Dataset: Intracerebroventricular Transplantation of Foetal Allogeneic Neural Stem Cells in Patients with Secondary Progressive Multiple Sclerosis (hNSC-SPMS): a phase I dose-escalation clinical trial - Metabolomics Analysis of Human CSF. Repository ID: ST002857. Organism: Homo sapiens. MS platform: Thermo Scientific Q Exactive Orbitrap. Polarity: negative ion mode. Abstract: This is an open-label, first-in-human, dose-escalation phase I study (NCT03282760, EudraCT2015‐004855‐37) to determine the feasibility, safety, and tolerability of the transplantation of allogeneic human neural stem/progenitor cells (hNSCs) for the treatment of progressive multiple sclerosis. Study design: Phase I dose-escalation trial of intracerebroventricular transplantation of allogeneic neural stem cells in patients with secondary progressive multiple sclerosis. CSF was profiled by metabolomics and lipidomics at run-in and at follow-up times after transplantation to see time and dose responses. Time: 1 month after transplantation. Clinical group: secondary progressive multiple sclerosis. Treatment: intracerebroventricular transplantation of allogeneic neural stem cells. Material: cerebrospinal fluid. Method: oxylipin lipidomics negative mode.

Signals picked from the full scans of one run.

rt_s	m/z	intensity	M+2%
42	199.0372	9.3e5	-
42	499.0899	9.1e5	20
42	204.9410	8.4e5	-
42	218.0327	8.1e5	-
42	184.9435	7.4e5	-
42	438.7731	6.4e5	-
42	734.4676	6.3e5	-
42	496.7319	6.3e5	-
42	498.7290	6.3e5	-
42	649.5263	5.9e5	56
42	556.6877	5.4e5	-
42	440.7700	4.7e5	-
42	554.6904	4.5e5	-
42	621.5454	4.2e5	-
42	634.5246	3.7e5	-
42	230.0126	3.6e5	-
42	167.0201	1.4e7	-
42	146.9819	9.6e6	31
42	322.8560	2.3e6	-
42	224.9793	8.8e5	-
42	128.0341	8.3e5	-
42	264.8975	8.3e5	-
42	262.9004	7.9e5	-
42	382.8117	7.1e5	-
42	378.8177	6.5e5	-
42	206.9381	6.0e5	-
42	591.5676	4.8e5	-
42	616.6428	3.8e5	-
42	111.0074	3.8e5	-
42	185.9932	3.8e5	-
43	269.0879	3.8e6	-
43	201.0376	2.4e6	-
43	320.8589	1.9e6	-
43	135.0287	1.8e6	-
43	160.9977	1.3e6	-
43	324.8530	1.1e6	-
43	189.0397	9.1e5	-
43	215.0527	7.9e5	-
43	192.9878	7.0e5	-
43	217.0476	6.6e5	-
43	614.6462	4.5e5	-
43	766.4411	3.7e5	-
43	564.7194	3.6e5	-
43	173.0083	3.6e5	-
43	103.0387	1.6e6	-
43	283.1035	4.8e5	-
43	209.0662	4.0e5	-
43	179.0553	3.0e6	-
43	117.0544	2.0e6	-
43	106.0397	9.3e5	-
43	181.0710	7.3e5	-
43	119.0337	5.5e5	-
43	175.0135	5.1e5	-
43	143.0338	4.2e5	-
43	130.0399	3.6e5	-
44	112.9843	6.1e5	-
44	113.0231	5.7e5	-
44	101.0230	5.2e5	-
44	243.0620	4.2e5	-
44	216.0117	8.1e5	-
44	296.8903	6.7e5	-
44	288.3521	5.5e5	-
44	298.8874	4.4e5	-
44	216.2625	3.6e5	-
44	145.0608	3.0e6	-
44	161.0446	8.0e5	-
44	127.0501	4.4e5	-
47	134.8935	7.3e5	-
47	303.9211	7.2e5	-
47	305.9181	4.5e5	-
47	165.8364	5.1e5	-
47	144.8686	4.0e5	-
48	146.8657	4.3e5	-
48	197.8073	3.5e7	48
48	195.8104	2.9e7	-
48	162.8382	4.2e6	31
48	201.8014	3.7e6	8
48	193.8150	1.7e6	-
48	116.9272	1.5e6	-
49	160.8411	4.6e6	-
49	315.8846	8.7e5	63
49	279.9081	2.3e6	30
49	235.9180	5.3e5	-
49	179.8411	3.9e5	-
49	207.8362	4.9e5	-
49	205.8391	4.7e5	-
50	177.8439	3.8e5	-
50	125.8720	1.3e6	67
52	215.8862	3.8e5	-
52	213.8890	5.1e5	-
53	191.0192	7.2e6	1
53	201.0377	3.5e6	-
53	164.0710	1.6e6	-
53	230.0128	1.5e6	-
53	285.0732	1.4e6	-
53	128.0342	1.4e6	-
53	303.0838	1.3e6	-
53	355.9453	1.2e6	-
53	203.0822	1.1e6	-
53	326.0886	1.1e6	-
53	231.9675	1.0e6	-
53	375.0262	1.0e6	-
53	325.0657	7.2e5	11
53	333.9634	7.1e5	13
53	199.9409	6.6e5	-
53	409.0106	6.2e5	-
53	111.0076	5.3e5	-
53	122.8930	5.3e5	-
53	189.0399	4.2e5	-
53	245.9833	4.2e5	-
53	103.0388	4.2e6	-
53	146.9821	2.1e6	31
53	215.0535	1.7e6	-
53	270.9607	6.5e5	-
53	130.0863	4.4e5	-
53	179.0568	2.9e6	-
53	160.9979	6.6e5	-
53	229.0692	3.6e5	-
54	157.0111	4.9e5	-
55	115.0389	1.2e6	-
55	117.0546	8.7e5	-
56	109.0395	5.8e5	-
57	106.0399	1.4e6	-
59	261.9421	5.7e5	-
61	289.9372	1.2e6	-
66	117.0546	3.0e6	-
73	129.0547	1.9e6	-
100	187.0065	1.2e6	-
113	178.0980	4.8e5	-
115	116.9273	2.0e6	-
129	384.0008	2.7e6	14
129	409.9796	1.2e6	6
129	264.9659	7.3e5	-
131	309.9637	8.6e5	7
131	541.2659	4.2e5	7
134	138.0186	3.8e5	-
135	214.1446	4.7e5	-
135	223.0281	1.9e7	-
135	224.0273	2.5e6	6
135	225.0250	1.9e6	3
135	241.0388	1.6e6	-
135	225.0074	1.1e6	-
135	329.9274	5.3e5	41
139	261.0985	7.7e6	6
139	307.1042	1.3e6	6
140	299.0267	4.4e5	-
144	421.1872	1.7e6	4
145	223.0281	2.2e7	-
145	224.0273	2.9e6	7
145	225.0250	2.2e6	3
145	241.0388	1.5e6	-
145	225.0074	1.4e6	-
145	365.9039	5.0e5	73
145	535.9969	4.6e5	28
146	299.0267	6.8e5	-
150	228.1603	7.0e5	-
152	299.0267	4.8e5	-
159	241.0389	1.5e6	-
159	150.9879	4.6e5	-
168	242.1761	3.6e6	1
171	299.0268	7.2e5	-
182	301.0060	4.4e5	-
183	213.1493	3.7e5	-
186	249.9782	4.0e5	-
186	297.0474	2.8e6	-
186	298.0467	5.0e5	-
186	299.0441	3.7e5	-
187	239.0924	4.3e5	-
192	223.1337	4.7e5	-
196	373.0454	4.3e5	16
197	297.0472	1.6e7	13
197	223.0280	6.0e6	-
197	315.0581	1.1e6	-
197	224.0274	8.2e5	6
197	351.0346	7.3e5	46
197	403.9460	6.8e5	44
197	225.0249	5.8e5	-
197	291.0161	4.9e5	-
197	317.0370	1.2e7	13
197	363.0427	3.5e6	13
197	353.0140	1.2e6	44
197	226.9866	6.1e5	-
197	244.9974	4.1e5	-
197	407.0688	3.6e5	15
203	355.0287	4.6e5	-
203	189.0076	4.1e5	-
203	463.1129	4.8e5	-
203	329.0296	4.4e5	-
203	532.0379	3.9e6	30
203	174.9554	1.1e6	-
204	223.3762	1.7e6	-
204	313.0785	1.4e6	17
204	239.4461	8.5e5	-
204	283.0857	7.8e5	-
204	275.0364	4.4e5	-
204	299.0267	4.1e5	-
204	339.9841	3.6e5	-
204	243.0354	3.6e5	-
204	223.0278	6.3e8	-
204	239.0593	3.4e8	-
